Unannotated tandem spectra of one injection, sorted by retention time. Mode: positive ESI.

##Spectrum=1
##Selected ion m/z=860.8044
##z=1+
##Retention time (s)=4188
Product m/z|Height
95.086|33
97.101|32
113.965|29
184.073|1000
185.076|185
186.077|52
208.000|29
236.029|47
283.019|195
578.530|45

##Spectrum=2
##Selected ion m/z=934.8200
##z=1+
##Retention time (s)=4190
Product m/z|Height
634.596|168
635.682|131
649.532|479
650.558|244
651.548|117
653.670|125
677.633|130
678.634|177
917.857|167
934.829|1000

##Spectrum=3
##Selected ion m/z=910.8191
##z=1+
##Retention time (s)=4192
Product m/z|Height
282.982|196
600.552|245
626.556|136
627.555|217
628.668|494
649.596|146
650.560|1000
653.635|208
654.658|231
893.852|257

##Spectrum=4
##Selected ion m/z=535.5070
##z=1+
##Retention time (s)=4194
Product m/z|Height
135.063|255
149.097|200
155.090|193
225.279|287
237.202|240
281.202|765
289.247|542
295.313|246
307.303|1000
519.255|328

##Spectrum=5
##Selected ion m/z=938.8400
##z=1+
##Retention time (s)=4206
Product m/z|Height
592.587|434
593.685|440
627.641|338
653.579|365
654.695|910
655.659|541
656.612|609
678.641|251
920.990|302
921.879|1000

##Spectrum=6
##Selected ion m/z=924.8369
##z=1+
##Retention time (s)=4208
Product m/z|Height
577.656|494
579.633|459
605.787|113
623.383|91
625.596|175
642.594|101
651.662|212
664.658|99
906.480|237
907.774|1000

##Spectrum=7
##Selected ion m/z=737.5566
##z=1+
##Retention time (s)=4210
Product m/z|Height
184.086|305
263.279|1000
265.279|211
475.417|404
495.374|164
601.540|328
639.614|223
663.585|295
719.630|527
720.618|952

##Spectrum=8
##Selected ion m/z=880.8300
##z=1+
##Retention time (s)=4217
Product m/z|Height
552.563|202
553.557|184
578.594|680
579.586|848
580.584|479
581.592|514
605.606|203
606.622|757
607.599|1000
863.859|182

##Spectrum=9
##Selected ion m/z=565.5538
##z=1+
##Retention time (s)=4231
Product m/z|Height
155.099|357
169.107|351
225.187|421
239.199|635
253.232|870
281.235|962
291.293|331
297.357|380
309.313|1000
325.377|348

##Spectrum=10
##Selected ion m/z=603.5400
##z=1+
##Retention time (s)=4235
Product m/z|Height
135.033|63
149.118|64
247.189|172
263.203|60
265.238|1000
319.259|63
321.272|189
339.278|161
341.292|106
529.535|161

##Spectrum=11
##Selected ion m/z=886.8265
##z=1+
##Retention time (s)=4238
Product m/z|Height
283.078|122
537.557|379
601.558|206
602.559|105
603.584|136
604.549|99
613.577|186
627.728|129
629.605|151
869.880|1000

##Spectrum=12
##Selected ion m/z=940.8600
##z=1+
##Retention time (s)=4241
Product m/z|Height
592.670|130
593.692|122
613.666|97
640.729|77
641.606|130
656.732|185
659.650|134
684.655|82
923.010|347
923.922|1000

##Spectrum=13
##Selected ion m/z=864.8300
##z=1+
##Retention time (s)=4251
Product m/z|Height
551.606|150
563.552|403
564.577|272
565.567|1000
577.554|541
579.646|300
590.605|256
591.586|951
593.640|128
847.869|621

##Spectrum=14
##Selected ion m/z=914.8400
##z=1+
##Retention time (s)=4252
Product m/z|Height
567.771|152
587.525|207
608.561|155
629.708|241
630.620|355
631.520|175
654.689|374
659.566|320
896.851|598
897.841|1000

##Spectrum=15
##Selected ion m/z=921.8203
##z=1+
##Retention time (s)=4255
Product m/z|Height
313.217|143
369.241|51
591.614|1000
611.595|46
621.662|57
622.716|45
639.628|416
651.591|238
653.581|128
903.951|93

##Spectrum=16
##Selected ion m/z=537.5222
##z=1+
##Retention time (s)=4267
Product m/z|Height
127.097|152
141.083|191
155.137|203
169.164|157
225.245|392
263.275|281
281.226|1000
297.246|282
504.230|130
519.941|534

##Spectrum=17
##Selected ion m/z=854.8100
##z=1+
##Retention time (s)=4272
Product m/z|Height
551.577|236
552.573|703
553.547|660
554.249|39
579.615|286
580.603|986
581.580|1000
582.284|39
608.626|26
609.721|36

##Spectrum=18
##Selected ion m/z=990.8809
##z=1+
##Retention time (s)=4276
Product m/z|Height
624.489|92
626.619|57
645.699|992
651.556|61
691.697|177
707.694|126
708.719|272
710.759|100
974.016|870
990.874|1000

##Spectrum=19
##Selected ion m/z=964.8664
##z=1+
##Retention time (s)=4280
Product m/z|Height
598.626|137
619.644|1000
625.601|139
626.581|270
654.643|169
679.689|169
681.648|308
682.675|752
708.735|158
947.945|667

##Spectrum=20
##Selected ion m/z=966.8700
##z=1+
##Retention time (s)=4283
Product m/z|Height
617.548|119
619.616|106
620.720|447
621.706|379
681.664|122
682.643|152
683.648|147
881.781|125
948.791|110
949.921|1000

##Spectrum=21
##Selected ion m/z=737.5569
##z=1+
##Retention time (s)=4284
Product m/z|Height
247.295|109
263.222|1000
265.301|100
455.284|125
475.327|397
520.405|94
601.773|103
613.582|105
718.719|104
719.629|432

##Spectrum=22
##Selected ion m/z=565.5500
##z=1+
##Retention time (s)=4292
Product m/z|Height
155.098|250
169.114|267
183.157|265
239.249|251
253.237|503
281.281|398
291.333|243
309.260|1000
547.621|439
548.412|248

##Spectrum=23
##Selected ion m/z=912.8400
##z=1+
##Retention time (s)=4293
Product m/z|Height
574.488|136
600.513|199
602.557|183
627.568|506
628.575|1000
629.587|140
630.570|300
652.571|302
655.669|222
656.688|663

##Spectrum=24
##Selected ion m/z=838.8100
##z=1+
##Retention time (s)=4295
Product m/z|Height
537.521|220
538.569|94
551.501|411
564.588|237
565.552|1000
579.660|133
653.573|521
779.765|98
780.692|81
821.851|125

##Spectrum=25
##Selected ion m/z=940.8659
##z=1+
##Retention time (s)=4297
Product m/z|Height
591.770|169
594.712|133
595.706|116
641.745|120
655.627|179
656.683|104
657.725|96
658.704|93
922.702|185
923.879|1000

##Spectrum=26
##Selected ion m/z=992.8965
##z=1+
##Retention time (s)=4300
Product m/z|Height
635.704|55
645.748|350
651.717|41
662.040|39
663.877|65
693.755|204
721.802|53
802.297|40
907.677|126
975.891|1000

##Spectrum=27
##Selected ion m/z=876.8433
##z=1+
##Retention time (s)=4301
Product m/z|Height
575.565|63
577.562|1000
578.188|35
579.314|36
603.583|439
605.613|59
859.846|150

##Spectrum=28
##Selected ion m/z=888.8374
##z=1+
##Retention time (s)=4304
Product m/z|Height
111.045|52
184.073|303
246.084|55
283.018|1000
284.022|183
504.750|56
606.551|201
628.517|61
651.968|59
849.327|65

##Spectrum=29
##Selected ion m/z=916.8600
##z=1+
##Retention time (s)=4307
Product m/z|Height
603.595|649
613.619|214
615.675|229
617.624|787
631.703|202
632.668|233
633.712|191
634.597|457
898.870|730
899.875|1000

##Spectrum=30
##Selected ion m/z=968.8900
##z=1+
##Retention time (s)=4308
Product m/z|Height
351.289|63
619.819|137
620.776|206
621.679|98
628.592|59
641.653|230
684.817|71
687.821|142
950.835|247
952.020|1000

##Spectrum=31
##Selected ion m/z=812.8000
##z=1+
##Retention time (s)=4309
Product m/z|Height
95.085|32
120.966|33
184.073|1000
185.076|57
207.997|203
213.136|26
236.029|117
341.303|51
605.556|30
627.531|50

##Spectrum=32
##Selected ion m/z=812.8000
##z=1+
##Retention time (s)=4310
Product m/z|Height
184.075|187
208.043|49
236.163|47
538.541|99
539.543|115
605.674|68
627.614|1000
628.644|65
794.751|87
795.771|103

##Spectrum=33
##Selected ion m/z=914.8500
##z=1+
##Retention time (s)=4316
Product m/z|Height
283.085|259
628.551|286
629.633|838
630.649|829
631.651|436
632.648|677
654.541|536
657.702|227
896.931|255
897.871|1000

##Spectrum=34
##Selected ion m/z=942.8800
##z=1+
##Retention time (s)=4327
Product m/z|Height
594.579|91
595.773|233
608.586|106
615.777|125
643.853|94
659.551|230
660.717|91
857.880|92
925.117|213
925.909|1000

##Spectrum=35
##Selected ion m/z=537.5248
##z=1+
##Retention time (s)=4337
Product m/z|Height
141.054|122
169.202|104
239.277|139
263.289|104
281.231|828
282.133|109
297.336|142
504.098|207
520.091|1000
521.235|310

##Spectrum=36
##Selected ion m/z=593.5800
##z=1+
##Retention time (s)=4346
Product m/z|Height
183.225|398
197.180|313
253.310|338
281.279|253
308.346|268
309.309|1000
310.271|305
337.400|426
575.645|367
585.059|794

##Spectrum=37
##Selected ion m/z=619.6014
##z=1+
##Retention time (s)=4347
Product m/z|Height
279.294|167
281.343|196
307.374|231
337.309|308
345.329|435
363.359|1000
391.420|275
601.745|384
602.495|794
619.593|949

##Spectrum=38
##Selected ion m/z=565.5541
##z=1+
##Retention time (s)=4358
Product m/z|Height
141.056|176
155.083|235
169.161|341
183.143|249
197.188|238
239.222|238
253.213|462
281.315|232
297.269|394
309.243|1000

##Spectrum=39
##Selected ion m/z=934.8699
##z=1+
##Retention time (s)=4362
Product m/z|Height
549.513|131
551.529|527
577.553|178
579.580|153
605.598|102
633.624|309
635.656|261
661.634|1000
689.722|179
917.914|138

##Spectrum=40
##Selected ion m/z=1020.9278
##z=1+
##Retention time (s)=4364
Product m/z|Height
313.383|27
651.612|23
663.842|39
673.732|314
675.759|25
719.930|60
721.725|183
933.878|23
936.091|28
1003.944|1000

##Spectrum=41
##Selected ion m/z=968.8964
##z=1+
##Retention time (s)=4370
Product m/z|Height
619.722|223
622.716|168
623.754|201
647.712|149
684.770|167
695.752|96
883.759|114
950.784|225
952.011|812
968.896|1000

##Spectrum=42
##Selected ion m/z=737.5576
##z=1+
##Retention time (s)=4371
Product m/z|Height
235.205|223
263.325|812
295.068|186
423.471|169
455.265|170
475.395|423
601.618|173
625.870|162
663.572|721
719.673|1000

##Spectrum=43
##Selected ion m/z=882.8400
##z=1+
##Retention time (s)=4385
Product m/z|Height
551.530|22
552.519|71
553.540|65
579.582|267
580.564|940
581.574|1000
582.262|39
607.571|84
608.625|285
609.626|388

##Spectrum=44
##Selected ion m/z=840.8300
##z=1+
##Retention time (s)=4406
Product m/z|Height
236.071|209
538.652|104
565.526|257
566.611|789
567.607|1000
655.651|776
725.692|108
781.715|170
823.217|139
823.860|130

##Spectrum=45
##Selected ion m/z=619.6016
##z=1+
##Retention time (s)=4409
Product m/z|Height
135.056|83
247.282|90
281.255|105
297.252|97
337.324|103
345.320|495
363.358|1000
373.387|226
391.377|465
602.367|193

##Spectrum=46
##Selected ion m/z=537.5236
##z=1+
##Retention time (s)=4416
Product m/z|Height
225.238|414
239.205|222
263.234|212
281.218|1000
282.155|178
297.210|232
504.121|295
519.602|612
520.237|807
521.191|323

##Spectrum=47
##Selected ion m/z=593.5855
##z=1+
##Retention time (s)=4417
Product m/z|Height
141.169|530
169.150|552
183.128|498
197.150|517
281.248|630
297.290|642
309.386|841
319.328|475
337.267|1000
585.196|892

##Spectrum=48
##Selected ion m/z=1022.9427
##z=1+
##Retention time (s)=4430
Product m/z|Height
654.681|41
665.693|61
675.782|357
676.794|54
677.817|93
721.722|68
723.658|36
938.115|41
1004.974|40
1006.015|1000

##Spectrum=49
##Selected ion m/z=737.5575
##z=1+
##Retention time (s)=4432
Product m/z|Height
184.091|158
185.124|158
263.254|1000
301.276|244
423.391|193
475.392|345
601.511|475
613.628|210
663.543|306
719.786|640

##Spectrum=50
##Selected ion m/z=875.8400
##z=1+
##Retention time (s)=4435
Product m/z|Height
575.616|113
576.581|290
591.689|173
593.599|171
602.643|158
603.676|137
604.653|185
619.713|1000
647.743|153
858.788|190

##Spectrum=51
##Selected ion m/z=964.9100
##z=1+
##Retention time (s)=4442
Product m/z|Height
577.559|263
578.570|735
579.591|684
662.691|299
663.703|569
664.693|640
665.685|750
690.728|675
691.703|1000
947.949|258

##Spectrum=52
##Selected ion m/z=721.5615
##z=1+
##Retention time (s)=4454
Product m/z|Height
184.096|1000
185.044|83
580.656|109
592.527|135
595.447|292
597.571|129
606.412|482
661.476|259
703.891|364
704.546|219

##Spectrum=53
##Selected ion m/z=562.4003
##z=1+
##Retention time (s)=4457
Product m/z|Height
279.223|181
280.317|296
292.005|175
312.782|235
450.527|209
460.484|161
475.469|219
516.296|207
544.566|1000
545.434|726

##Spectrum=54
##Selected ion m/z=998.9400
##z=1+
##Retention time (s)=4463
Product m/z|Height
311.263|214
631.704|246
649.760|145
650.809|425
651.878|333
671.609|275
687.632|135
968.578|136
981.138|511
982.028|1000

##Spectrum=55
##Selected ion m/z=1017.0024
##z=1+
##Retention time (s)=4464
Product m/z|Height
603.663|127
605.596|1000
631.624|178
633.618|313
661.674|143
689.677|442
715.722|810
717.715|848
743.761|230
999.997|399

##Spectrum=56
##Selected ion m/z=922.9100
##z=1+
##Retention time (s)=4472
Product m/z|Height
537.532|181
551.561|284
577.582|193
593.564|50
619.634|55
635.788|173
649.622|1000
663.714|278
905.520|170
922.902|264

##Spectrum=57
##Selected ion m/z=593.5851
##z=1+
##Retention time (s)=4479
Product m/z|Height
169.211|302
183.175|355
197.227|322
211.111|323
225.239|349
281.286|745
297.293|464
319.384|819
337.416|1000
585.117|415

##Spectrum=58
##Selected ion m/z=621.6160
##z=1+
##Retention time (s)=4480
Product m/z|Height
155.190|413
169.125|515
183.213|538
197.225|660
225.182|429
239.300|673
297.318|564
309.351|753
347.393|1000
604.445|373

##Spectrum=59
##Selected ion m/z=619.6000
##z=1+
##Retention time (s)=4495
Product m/z|Height
183.225|85
219.264|78
293.321|86
319.380|73
337.370|84
345.412|335
363.445|737
391.482|123
601.586|294
602.380|1000

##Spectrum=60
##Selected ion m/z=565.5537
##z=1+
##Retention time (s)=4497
Product m/z|Height
141.136|230
155.109|296
169.156|410
183.181|188
281.249|456
297.312|214
309.356|1000
341.353|175
547.574|394
548.463|191

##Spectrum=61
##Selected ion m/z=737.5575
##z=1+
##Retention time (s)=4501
Product m/z|Height
263.212|1000
419.113|241
475.394|414
481.302|202
519.295|477
663.583|425
681.341|230
701.532|267
719.607|499
720.591|687

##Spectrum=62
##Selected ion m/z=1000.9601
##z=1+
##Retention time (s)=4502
Product m/z|Height
621.716|290
651.597|226
658.670|398
701.737|290
746.848|196
915.802|419
941.343|188
955.731|220
982.371|269
983.855|1000

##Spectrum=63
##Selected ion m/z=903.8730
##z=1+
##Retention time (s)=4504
Product m/z|Height
287.029|81
551.613|76
603.668|227
604.626|420
606.709|44
619.744|225
621.734|49
647.770|1000
819.762|66
886.953|169

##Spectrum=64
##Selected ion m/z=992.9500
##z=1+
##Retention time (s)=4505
Product m/z|Height
578.548|323
579.525|357
606.661|635
607.568|443
690.766|612
691.718|1000
692.696|560
693.686|780
718.837|311
719.808|449

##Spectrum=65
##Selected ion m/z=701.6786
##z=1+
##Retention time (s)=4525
Product m/z|Height
184.066|154
233.247|72
265.307|85
275.270|90
373.441|344
391.476|718
401.401|683
417.511|73
419.489|1000
683.748|255

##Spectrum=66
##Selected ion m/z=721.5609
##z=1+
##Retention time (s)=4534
Product m/z|Height
170.853|30
184.073|1000
185.077|141
257.312|31
301.841|39
406.792|30
441.044|34
480.360|36
546.082|34
643.964|33

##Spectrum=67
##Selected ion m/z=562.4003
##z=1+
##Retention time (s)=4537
Product m/z|Height
280.229|199
299.103|283
363.297|115
408.493|109
490.175|100
526.363|197
544.591|1000
545.481|163
546.349|208
553.426|121

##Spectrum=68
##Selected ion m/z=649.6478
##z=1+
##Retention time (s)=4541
Product m/z|Height
155.153|275
183.157|376
197.212|396
225.242|299
239.302|428
297.334|515
375.453|699
392.729|207
631.722|300
649.657|1000

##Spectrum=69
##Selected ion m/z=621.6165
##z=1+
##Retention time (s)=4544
Product m/z|Height
155.195|342
169.194|397
197.230|482
211.177|468
281.320|206
309.295|487
347.423|615
365.420|1000
603.696|275
604.476|246

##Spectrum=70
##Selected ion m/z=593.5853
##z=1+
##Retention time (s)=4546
Product m/z|Height
141.077|168
155.056|174
183.233|162
253.249|204
281.266|155
309.258|442
310.313|159
325.391|176
575.440|194
585.111|1000

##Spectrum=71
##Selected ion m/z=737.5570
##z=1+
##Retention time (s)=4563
Product m/z|Height
185.106|157
263.317|1000
301.275|187
475.367|144
481.577|122
519.406|153
601.473|159
631.192|147
663.765|196
719.694|192

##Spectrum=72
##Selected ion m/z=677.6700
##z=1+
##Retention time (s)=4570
Product m/z|Height
184.080|328
374.390|466
375.448|480
392.393|694
393.313|554
615.575|221
617.587|783
621.541|350
659.788|474
660.605|1000

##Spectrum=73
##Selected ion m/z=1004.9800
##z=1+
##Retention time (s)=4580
Product m/z|Height
577.699|439
605.712|902
617.601|513
703.800|1000
731.974|897
869.501|542
919.682|487
968.871|535
986.939|602
988.019|749

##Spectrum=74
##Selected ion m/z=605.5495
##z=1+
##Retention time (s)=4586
Product m/z|Height
247.202|189
249.304|54
265.222|794
266.224|62
267.296|223
321.322|179
341.373|95
531.597|130
587.496|56
605.554|1000

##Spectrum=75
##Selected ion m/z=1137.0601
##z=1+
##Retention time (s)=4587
Product m/z|Height
833.733|25
834.916|195
835.838|285
861.876|89
862.860|566
863.857|1000
864.956|22

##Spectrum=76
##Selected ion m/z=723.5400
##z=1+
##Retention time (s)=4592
Product m/z|Height
249.304|66
360.264|86
364.238|112
365.217|53
596.515|63
599.598|1000
663.556|78
664.545|154
705.604|150
706.597|205

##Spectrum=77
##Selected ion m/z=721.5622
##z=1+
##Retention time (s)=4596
Product m/z|Height
184.066|760
185.007|210
469.348|302
595.414|600
597.623|379
606.541|901
623.596|227
661.558|1000
703.660|184
704.513|621

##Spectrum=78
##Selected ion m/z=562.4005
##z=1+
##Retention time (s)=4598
Product m/z|Height
279.205|213
283.252|81
324.242|75
420.500|98
436.436|92
479.535|126
502.276|159
544.620|1000
545.494|405
553.577|109

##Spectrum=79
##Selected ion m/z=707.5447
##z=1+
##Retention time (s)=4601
Product m/z|Height
184.010|1000
185.117|180
186.207|51
566.589|53
580.554|49
581.484|217
592.505|93
651.607|56
689.620|60
690.712|79

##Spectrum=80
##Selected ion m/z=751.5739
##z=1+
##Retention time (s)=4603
Product m/z|Height
277.181|484
364.338|1000
365.313|486
387.292|449
390.436|339
391.343|361
392.444|280
610.747|265
627.539|267
733.767|532

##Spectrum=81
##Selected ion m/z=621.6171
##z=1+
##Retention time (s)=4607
Product m/z|Height
141.131|454
169.143|501
197.130|780
211.256|462
225.155|377
281.266|1000
319.393|656
337.293|956
365.370|447
603.682|472

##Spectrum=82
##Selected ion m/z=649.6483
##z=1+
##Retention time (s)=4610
Product m/z|Height
141.144|694
169.133|875
183.188|776
211.147|713
225.283|941
253.316|810
267.334|490
281.323|504
297.332|999
631.690|1000

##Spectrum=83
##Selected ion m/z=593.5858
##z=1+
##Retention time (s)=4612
Product m/z|Height
197.220|103
239.257|117
281.311|150
319.344|123
337.386|158
562.970|89
575.474|448
576.781|412
584.947|1000
585.549|490

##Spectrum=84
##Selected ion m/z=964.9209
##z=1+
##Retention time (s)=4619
Product m/z|Height
551.594|26
579.587|939
580.598|22
663.697|1000
691.742|482
947.858|21

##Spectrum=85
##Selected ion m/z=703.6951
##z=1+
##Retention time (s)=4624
Product m/z|Height
184.021|1000
337.407|26
339.356|28
364.365|93
365.400|75
391.439|140
419.464|82
569.042|34
605.588|37
685.672|136

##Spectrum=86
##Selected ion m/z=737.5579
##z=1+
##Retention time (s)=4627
Product m/z|Height
184.088|332
263.198|1000
303.374|225
314.254|223
475.431|473
494.671|221
601.547|325
663.576|562
679.664|209
719.726|748

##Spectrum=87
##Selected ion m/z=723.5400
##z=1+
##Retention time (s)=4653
Product m/z|Height
364.364|198
365.321|132
577.617|63
597.463|85
599.569|1000
625.630|169
664.398|168
677.579|54
705.621|239
706.604|212

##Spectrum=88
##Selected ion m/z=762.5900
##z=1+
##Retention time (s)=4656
Product m/z|Height
184.032|1000
185.067|372
186.109|54
378.385|74
506.595|30
577.532|312
639.548|32
719.479|38
744.437|77
745.283|54

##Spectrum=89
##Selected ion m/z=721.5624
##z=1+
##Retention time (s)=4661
Product m/z|Height
184.001|931
185.139|183
469.196|140
550.474|100
595.450|1000
597.643|327
606.543|663
661.585|301
703.752|296
704.524|300

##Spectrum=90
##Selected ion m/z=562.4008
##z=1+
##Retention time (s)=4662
Product m/z|Height
239.049|277
279.284|288
475.291|206
484.273|167
501.333|231
506.391|187
526.716|184
535.190|196
544.675|1000
545.520|563

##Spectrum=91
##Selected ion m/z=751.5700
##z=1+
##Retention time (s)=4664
Product m/z|Height
277.287|239
362.277|165
364.326|1000
365.288|614
387.391|226
388.343|323
390.330|432
391.294|470
610.584|288
733.550|952

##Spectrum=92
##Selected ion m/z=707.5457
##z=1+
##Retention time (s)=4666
Product m/z|Height
184.012|1000
185.078|140
186.074|34
451.437|29
561.672|32
580.561|63
581.478|90
592.461|78
671.412|34
689.664|161

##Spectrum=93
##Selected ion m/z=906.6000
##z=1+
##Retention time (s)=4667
Product m/z|Height
579.735|154
605.564|1000
606.612|158
607.636|542
624.643|115
633.639|272
645.630|120
646.658|187
821.574|419
889.751|262

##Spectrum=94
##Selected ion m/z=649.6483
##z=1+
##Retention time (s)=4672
Product m/z|Height
141.165|328
169.147|564
183.236|520
197.253|365
211.235|905
239.205|463
309.262|411
347.399|1000
631.711|731
632.692|580

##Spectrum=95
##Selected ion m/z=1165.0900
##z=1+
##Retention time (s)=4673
Product m/z|Height
862.150|154
862.869|601
863.896|1000
864.808|30
889.895|135
890.914|659
891.897|950

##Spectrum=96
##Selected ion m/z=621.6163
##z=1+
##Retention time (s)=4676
Product m/z|Height
155.115|172
225.269|172
347.354|252
365.368|369
565.592|275
577.493|156
603.648|634
604.534|330
605.166|141
621.608|1000

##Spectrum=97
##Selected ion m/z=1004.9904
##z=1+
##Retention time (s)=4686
Product m/z|Height
439.453|193
526.372|312
605.933|231
663.962|250
704.766|244
705.976|258
882.604|241
887.794|312
987.070|1000
987.732|379

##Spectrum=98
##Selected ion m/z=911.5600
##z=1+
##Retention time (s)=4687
Product m/z|Height
283.015|322
627.534|52
628.683|22
629.634|189
649.630|51
650.751|92
651.591|1000
655.633|24
669.688|65
893.680|30

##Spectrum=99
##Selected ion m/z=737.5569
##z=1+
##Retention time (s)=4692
Product m/z|Height
263.314|1000
265.263|121
337.181|126
425.453|107
453.292|141
475.301|288
519.359|129
601.584|266
719.747|322
728.537|106

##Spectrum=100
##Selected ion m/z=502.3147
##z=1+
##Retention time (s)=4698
Product m/z|Height
264.296|147
358.253|36
361.190|121
377.149|37
410.395|29
446.359|47
483.687|43
484.484|150
485.384|1000
494.064|73

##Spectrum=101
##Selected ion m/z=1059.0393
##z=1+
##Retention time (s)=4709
Product m/z|Height
654.207|370
673.651|372
689.613|521
778.021|496
785.924|707
800.108|443
927.998|739
976.544|426
983.552|645
1041.238|1000

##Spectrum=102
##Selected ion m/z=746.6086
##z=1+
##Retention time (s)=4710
Product m/z|Height
184.019|1000
184.886|21
386.362|21
605.587|729
622.599|21
623.573|21
703.552|160
704.615|32
728.476|30
729.721|35

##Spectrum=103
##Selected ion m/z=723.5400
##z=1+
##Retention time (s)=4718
Product m/z|Height
249.287|78
364.294|147
365.406|81
597.465|57
599.609|1000
600.547|54
608.655|55
664.663|76
705.668|100
706.560|242

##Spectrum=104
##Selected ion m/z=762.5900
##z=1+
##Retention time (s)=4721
Product m/z|Height
184.058|1000
185.102|248
186.028|112
378.374|55
385.342|51
577.509|250
613.708|39
719.453|39
744.761|67
745.693|57

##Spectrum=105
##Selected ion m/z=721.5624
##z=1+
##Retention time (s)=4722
Product m/z|Height
135.077|40
167.038|50
184.073|1000
185.076|116
337.240|37
465.484|43
469.199|44
523.771|39
595.332|51
624.596|42

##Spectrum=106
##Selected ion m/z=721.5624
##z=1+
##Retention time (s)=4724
Product m/z|Height
183.996|856
185.101|174
287.110|115
595.329|1000
597.636|283
606.374|958
661.615|687
662.752|117
703.805|238
704.571|397

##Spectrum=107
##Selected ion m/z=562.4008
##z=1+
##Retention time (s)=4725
Product m/z|Height
346.292|213
475.301|275
477.264|189
483.492|179
502.191|290
527.470|274
532.281|248
544.497|1000
545.439|476
553.388|322

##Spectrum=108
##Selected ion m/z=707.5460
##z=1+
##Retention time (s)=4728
Product m/z|Height
184.009|1000
185.209|174
370.203|60
455.288|91
580.366|86
581.325|180
583.687|61
595.204|63
689.566|88
690.386|73

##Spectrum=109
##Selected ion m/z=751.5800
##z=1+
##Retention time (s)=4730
Product m/z|Height
364.255|1000
365.289|925
387.273|454
388.347|510
390.323|999
391.250|489
392.349|342
610.613|369
627.670|314
733.609|787

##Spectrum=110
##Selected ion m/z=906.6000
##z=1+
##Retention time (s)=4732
Product m/z|Height
603.546|177
605.589|1000
606.773|284
607.700|759
608.736|223
624.659|198
633.630|588
646.575|848
821.629|741
888.655|848

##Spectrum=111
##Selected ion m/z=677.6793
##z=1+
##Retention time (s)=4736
Product m/z|Height
155.082|194
239.204|202
253.191|260
267.330|230
325.359|298
337.410|223
375.410|438
393.373|777
617.555|430
659.943|1000

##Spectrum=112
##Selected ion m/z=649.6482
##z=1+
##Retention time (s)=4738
Product m/z|Height
155.137|295
197.204|634
211.254|393
253.315|346
367.271|275
375.381|375
393.471|713
593.511|332
631.757|1000
632.457|380

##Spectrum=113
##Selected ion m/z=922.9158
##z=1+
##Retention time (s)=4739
Product m/z|Height
283.050|953
577.725|720
603.833|693
640.642|411
649.715|744
662.783|753
663.718|546
786.732|440
837.819|421
905.874|1000

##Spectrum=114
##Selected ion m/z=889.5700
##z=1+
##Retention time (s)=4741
Product m/z|Height
283.004|439
283.983|313
505.306|468
589.846|261
605.645|387
607.582|450
627.681|311
629.662|1000
758.657|709
870.701|287

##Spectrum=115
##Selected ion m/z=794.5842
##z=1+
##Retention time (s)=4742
Product m/z|Height
184.072|728
495.530|252
521.578|485
523.509|987
535.512|179
549.489|398
551.608|143
653.591|1000
735.633|374
777.597|188

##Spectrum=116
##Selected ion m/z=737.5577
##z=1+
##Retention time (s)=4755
Product m/z|Height
263.323|1000
301.336|118
339.317|147
475.373|208
519.449|142
613.654|388
625.629|208
663.562|194
677.676|133
719.731|465

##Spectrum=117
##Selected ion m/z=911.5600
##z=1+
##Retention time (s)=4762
Product m/z|Height
283.002|470
605.517|24
627.501|23
628.484|23
629.597|225
649.662|48
650.621|100
651.572|1000
652.303|26
669.642|45

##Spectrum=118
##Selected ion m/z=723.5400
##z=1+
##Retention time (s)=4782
Product m/z|Height
360.375|82
364.310|298
365.362|160
597.564|133
599.547|1000
625.683|125
663.649|93
664.499|145
705.716|246
706.644|141

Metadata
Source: Homo sapiens
MS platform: LTQ Orbitrap Velos
Preparation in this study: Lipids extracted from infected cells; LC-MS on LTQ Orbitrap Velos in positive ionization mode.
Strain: 2B4
Treatment: icSARS-CoV delta ORF6 mutant infection
Dose: MOI 5
Material: cells
Time: 48 h post-infection
Method: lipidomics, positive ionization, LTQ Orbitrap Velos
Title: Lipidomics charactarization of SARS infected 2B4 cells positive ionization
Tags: proteomics
Accession: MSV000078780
